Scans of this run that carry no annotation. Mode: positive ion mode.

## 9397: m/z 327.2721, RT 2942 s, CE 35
strong (>30%): 309.1901
medium (5-30%): 129.0329 213.0552 227.2406 249.3044 310.1651
weak (<5%): 143.0996 155.0630

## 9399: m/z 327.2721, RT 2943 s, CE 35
strong (>30%): 309.1729
medium (5-30%): 129.0736 213.1009 227.1112 249.1894 291.2382 310.2132
weak (<5%): 311.2687

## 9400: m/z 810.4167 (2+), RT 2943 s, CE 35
strong (>30%): 679.8114 680.5877 736.3281 737.0637
medium (5-30%): 666.0983 722.3741 723.0725 727.7110 738.0193 788.0375 789.0429 792.7321 794.0558 801.7173 994.5659 1065.4604 1066.4868 1164.4514 1165.4031 1166.4963 1221.4778 1222.4830
weak (<5%): 308.2445 456.2294 538.2023 555.2115 667.1581 728.5521 793.3603 1223.6182

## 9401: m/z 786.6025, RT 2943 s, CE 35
strong (>30%): 502.3500 524.1714
medium (5-30%): 266.8851 268.1430 337.9680 443.0651 506.4269 519.2483 520.2564 524.8539 548.3032 603.4246 629.1978 642.6263 682.4559 740.4165 768.2924 769.1683 777.0211 778.4256
weak (<5%): 304.9441 323.0368 446.8372 486.4420 508.3951 560.4051 562.4172 604.7938 611.9366 711.3941 715.8318 738.7015 742.6286 749.7971 766.9716 770.5527

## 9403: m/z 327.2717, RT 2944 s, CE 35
strong (>30%): 309.2043
medium (5-30%): 129.0605 143.0625 213.0344 227.0456 249.1573 310.2419
weak (<5%): 281.1614 291.1678

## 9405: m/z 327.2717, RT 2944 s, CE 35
strong (>30%): 309.1508
medium (5-30%): 129.0474 213.0556 227.0527 249.1624 310.1987
weak (<5%): 97.0421 111.0920 143.1753 155.0762 291.2502 311.2475

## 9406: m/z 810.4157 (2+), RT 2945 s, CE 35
strong (>30%): 679.8452 680.5543 736.2937 736.9092 737.5452 1164.4751
medium (5-30%): 456.2618 666.0981 681.4413 722.3415 723.1588 727.6699 787.8676 788.6629 793.4980 801.7642 994.4721 1065.3860 1066.5645 1165.5154 1166.4609 1221.4854 1222.5026
weak (<5%): 308.1856 538.3132 667.1191 671.4605 728.5760 1223.4642

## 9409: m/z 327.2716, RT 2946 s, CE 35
strong (>30%): 309.1819
medium (5-30%): 129.0714 213.2335 227.0999 249.1814 310.2773
weak (<5%): 143.0941 169.0873 291.2284

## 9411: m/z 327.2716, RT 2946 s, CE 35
strong (>30%): 309.2117
medium (5-30%): 129.0450 143.0753 213.1009 227.1540 249.1692 310.2156 311.2130
weak (<5%): 96.9960 281.3199 291.2333

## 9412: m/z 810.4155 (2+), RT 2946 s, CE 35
strong (>30%): 679.8715 680.5526 736.2725 737.0538 1164.4316
medium (5-30%): 666.1237 667.0903 681.4938 722.3762 723.1987 738.1469 787.9070 788.6404 793.1372 794.0759 801.7668 994.4135 1065.4331 1066.4331 1165.5581 1221.5038 1222.5281
weak (<5%): 308.2192 439.0296 456.2060 555.3194 727.7700 728.5619 995.4389 1067.5281 1166.5581 1358.7118

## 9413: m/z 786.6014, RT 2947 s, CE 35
strong (>30%): 267.1532 502.4185 519.1876 520.2605 524.4393 767.4578 768.6018
medium (5-30%): 237.9568 249.7183 251.9934 253.0935 282.2041 433.0123 448.2721 449.9689 456.4161 486.3995 506.4089 508.4220 534.2155 536.4344 537.4218 553.0401 560.2522 642.8087 645.5008 656.2601 671.7664 673.5318 674.3980 687.9030 740.6673 743.6943 769.5107 770.5320 778.1021

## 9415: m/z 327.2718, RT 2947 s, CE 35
strong (>30%): 309.1820
medium (5-30%): 129.0397 213.0799 227.1219 310.2909
weak (<5%): 143.1205 291.1702

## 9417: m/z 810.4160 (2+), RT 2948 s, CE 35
strong (>30%): 680.0695 736.5554
medium (5-30%): 666.0657 681.0610 722.6186 737.5220 787.7792 788.6149 793.1649 801.8539 1065.4364 1164.5449 1165.5867 1221.5377
weak (<5%): 308.2304 723.6877 727.7678 794.0057 994.4302 1066.5203 1166.6465 1222.5283

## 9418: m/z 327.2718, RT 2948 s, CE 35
strong (>30%): 309.1842
medium (5-30%): 129.1176 213.1121 227.1087 249.2135 291.2620 310.2182
weak (<5%): 111.0069 143.1441 155.1028 311.3430

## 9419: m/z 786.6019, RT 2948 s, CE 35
strong (>30%): 502.4163 506.4188 519.0886 524.2708
medium (5-30%): 249.1634 266.1585 267.0510 283.2219 284.9734 297.1040 447.2543 489.1774 497.2998 520.1245 521.4762 528.9421 531.0366 533.3647 535.5535 537.8085 551.0865 559.6186 569.5034 586.8558 603.6697 673.6161 686.5527 729.6247 767.7289 768.6529 769.3043
weak (<5%): 317.1780 572.5809 643.7656 714.3655 726.4822

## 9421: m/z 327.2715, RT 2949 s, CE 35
strong (>30%): 309.1746
medium (5-30%): 213.1065 227.0705 249.1936 310.2008
weak (<5%): 128.9916 143.1025 281.2014 291.1840

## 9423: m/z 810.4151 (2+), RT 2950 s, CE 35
strong (>30%): 679.8737 736.5911
medium (5-30%): 666.0786 680.5612 722.7007 737.5383 788.0224 793.2229 801.7496 1065.4232 1164.5327 1165.5046 1221.5206 1222.5752
weak (<5%): 456.2912 681.5416 727.6328 789.1153 994.4121 1066.4646 1166.4424

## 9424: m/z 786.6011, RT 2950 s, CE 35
strong (>30%): 267.1219 502.4765 519.1049 561.4415 731.4295 766.7338 767.5468 769.4891 770.8682 771.5620
medium (5-30%): 248.9654 253.1284 506.2976 511.4283 520.0768 521.0793 523.2295 524.3223 525.2771 531.1831 535.9485 537.3748 553.8157 558.2413 579.2199 583.7172 607.3862 643.3760 672.9023 728.8246 733.4289 741.9135 748.6204 749.7487 751.5009 768.6042

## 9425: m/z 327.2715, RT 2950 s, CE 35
strong (>30%): 310.1495
medium (5-30%): 250.2249 292.1342
weak (<5%): 214.1962 228.1907

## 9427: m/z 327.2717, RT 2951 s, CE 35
strong (>30%): 309.1612
medium (5-30%): 213.0821 227.2146 249.1427 310.2804
weak (<5%): 129.0088 143.0390 281.2654 291.2531

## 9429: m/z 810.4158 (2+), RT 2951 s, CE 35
strong (>30%): 736.6039
medium (5-30%): 666.0919 679.8378 680.5234 722.3664 723.1073 737.5899 788.0456 793.5781 801.8177 1065.4307 1164.4553 1165.5391 1221.5464
weak (<5%): 667.0569 728.0986 789.0443 994.3420 1066.4526 1166.5365 1222.5132

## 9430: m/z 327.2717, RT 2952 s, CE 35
strong (>30%): 309.2247
medium (5-30%): 213.1450 249.1875 310.2258
weak (<5%): 129.0709 143.1250 227.0879 291.1881 311.2675

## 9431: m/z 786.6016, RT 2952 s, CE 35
strong (>30%): 267.0899 502.2798 506.3245 519.7887 524.4855 645.5609 767.6752
medium (5-30%): 256.2807 264.8544 281.2678 285.0739 342.7657 369.7292 379.2381 399.4081 420.4193 447.0035 494.5804 520.5634 522.5008 536.4771 537.8116 558.5441 603.4955 624.6393 652.8737 656.2947 659.3730 663.1931 670.7483 674.2997 682.2354 727.6306 768.6662 769.3508 770.4621

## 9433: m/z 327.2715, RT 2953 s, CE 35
strong (>30%): 309.1407
medium (5-30%): 129.1041 213.1499 227.0974 249.2031 310.2684
weak (<5%): 143.0660 199.0698 281.2943 291.2744

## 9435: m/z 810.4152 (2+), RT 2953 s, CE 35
strong (>30%): 679.7324 680.6031 736.5339
medium (5-30%): 666.0297 722.3730 723.1472 737.6354 788.0698 793.7261 801.7525 994.3713 1065.3862 1066.4326 1164.4498 1165.5109 1221.4734 1222.4836
weak (<5%): 666.8787 728.5026 789.1813 1166.5336 1223.5333

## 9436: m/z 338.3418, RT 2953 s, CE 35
strong (>30%): 303.2919 321.2642
medium (5-30%): 109.0064 135.1551 149.1446 212.1684 226.2095 254.2334 268.2062 304.3319 322.2733
weak (<5%): 121.1612 123.1649 170.1584 191.1899 205.1679 219.1163

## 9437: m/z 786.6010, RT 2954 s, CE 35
strong (>30%): 502.3237 506.4061 524.5212
medium (5-30%): 267.0211 268.1473 281.3048 289.1301 449.5282 486.8631 490.0079 504.9067 519.0041 520.2241 532.8344 534.3339 536.8569 603.5203 618.5390 645.5241 673.6205 677.1166 682.7191 728.5494 729.5017 739.7829 750.5212 752.4717 768.5023 769.4053 770.4807
weak (<5%): 232.1286 417.2877 606.6697 696.3828 742.6492 766.9791

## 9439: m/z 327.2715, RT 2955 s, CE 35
strong (>30%): 309.1791
medium (5-30%): 213.0623 227.1625 249.2159 310.2339
weak (<5%): 128.9770 143.0474 155.1190 281.2427 291.1494

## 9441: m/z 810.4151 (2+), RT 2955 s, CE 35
strong (>30%): 680.0327 736.5536
medium (5-30%): 666.0261 681.0334 722.5856 737.5142 788.0035 793.6143 801.7647 1065.3826 1066.4655 1164.5186 1165.5035 1221.4375 1222.5325
weak (<5%): 666.9507 727.6910 789.0253 994.3909 995.5038 1166.5134

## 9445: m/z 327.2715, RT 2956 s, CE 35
strong (>30%): 309.2090
medium (5-30%): 213.2174 227.0639 249.1770 310.1953
weak (<5%): 129.0085 143.1067 155.0693

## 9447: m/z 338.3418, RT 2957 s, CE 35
strong (>30%): 303.3188 321.3025
medium (5-30%): 149.1954 163.1915 198.1982 212.2248 226.2461 240.3025 254.2903 268.2373 282.2471 304.3418 322.2870
weak (<5%): 109.1136 111.0248 123.0908 156.1525 184.2084 191.1769 247.2502

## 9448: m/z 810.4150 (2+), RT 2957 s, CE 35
strong (>30%): 679.8016 680.4914 736.3080 736.9211 737.6578 1164.4120
medium (5-30%): 665.8279 666.4703 722.3514 723.0728 727.7535 728.5480 788.1364 789.2169 792.7189 793.5430 801.8090 994.4402 1065.4336 1066.4520 1165.4995 1166.5334 1221.5610 1222.6057
weak (<5%): 308.1722 456.2178 538.3744 671.3021 681.4406 682.2568 713.9230 794.5253 802.6148

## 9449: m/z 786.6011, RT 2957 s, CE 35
strong (>30%): 502.4570 519.3273 524.3613
medium (5-30%): 266.9227 268.1807 303.1276 306.0234 355.4219 373.2274 428.1747 449.2792 489.6639 504.2917 505.2348 506.2059 520.4882 521.4109 533.4174 534.5802 542.3015 553.9161 558.1187 569.6465 603.4973 643.1809 645.4246 674.4246 685.6497 768.0845 769.2104 769.9841
weak (<5%): 388.4203 473.4784 559.3082 583.9603 669.1710

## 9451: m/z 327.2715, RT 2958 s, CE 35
strong (>30%): 309.1650
medium (5-30%): 213.1598 227.0796 249.1167 310.2739
weak (<5%): 129.1181 143.0041 291.1728

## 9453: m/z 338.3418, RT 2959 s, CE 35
strong (>30%): 303.3120 321.2562
medium (5-30%): 135.1179 149.1543 163.1548 198.2418 212.2168 240.2068 254.2455 268.2294 282.2875 304.3315
weak (<5%): 109.1280 127.9888 156.1964 170.2160 177.1681 184.2368 191.1637

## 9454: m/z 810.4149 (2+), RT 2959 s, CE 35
strong (>30%): 679.7873 680.5892 736.2917 737.0342
medium (5-30%): 665.8610 666.5273 722.3827 723.0809 727.7767 737.9650 788.0847 793.4108 794.0639 801.7166 994.3806 1065.4447 1066.3894 1164.4287 1165.4808 1166.5112 1221.4653 1222.5194
weak (<5%): 308.2042 456.1672 671.4006 788.9187 792.7967 802.4869 995.3870

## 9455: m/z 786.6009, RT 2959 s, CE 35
strong (>30%): 502.5200 506.5335 519.4503 520.4248 524.7025 768.0316
medium (5-30%): 254.9940 267.1174 269.1115 283.9453 421.0710 449.2059 486.1785 496.3138 515.2287 523.9934 533.2363 534.2672 537.0116 538.0138 579.2068 603.5687 611.5676 625.3566 644.2504 668.4808 674.6210 685.6854 687.4584 714.3270 727.3875 740.9436 750.4905 769.0322 769.7692 770.8863

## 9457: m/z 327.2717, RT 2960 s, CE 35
strong (>30%): 309.2118
medium (5-30%): 213.1819 227.1480 249.2167 310.2037
weak (<5%): 143.0762

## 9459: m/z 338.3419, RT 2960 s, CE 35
strong (>30%): 303.2898 321.2389
medium (5-30%): 135.1205 177.1664 226.2155 240.2799 254.2556 322.3527
weak (<5%): 109.1173 123.1059 138.9088 170.1490 184.1592 191.2193 205.2373 247.2746

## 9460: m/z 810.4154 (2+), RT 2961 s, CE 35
strong (>30%): 680.0793 736.3369 736.9557 1164.4746
medium (5-30%): 665.8502 666.5298 681.0215 722.3974 723.1082 727.6652 737.5593 787.8356 788.5182 793.0989 801.7687 994.4153 1065.5791 1066.4647 1165.5308 1166.4586 1221.4492 1222.5503
weak (<5%): 308.1936 538.1981 728.4017 794.0916 802.5432 995.5342 1223.6127

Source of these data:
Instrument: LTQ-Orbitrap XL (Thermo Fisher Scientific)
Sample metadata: a blank or control run
Project: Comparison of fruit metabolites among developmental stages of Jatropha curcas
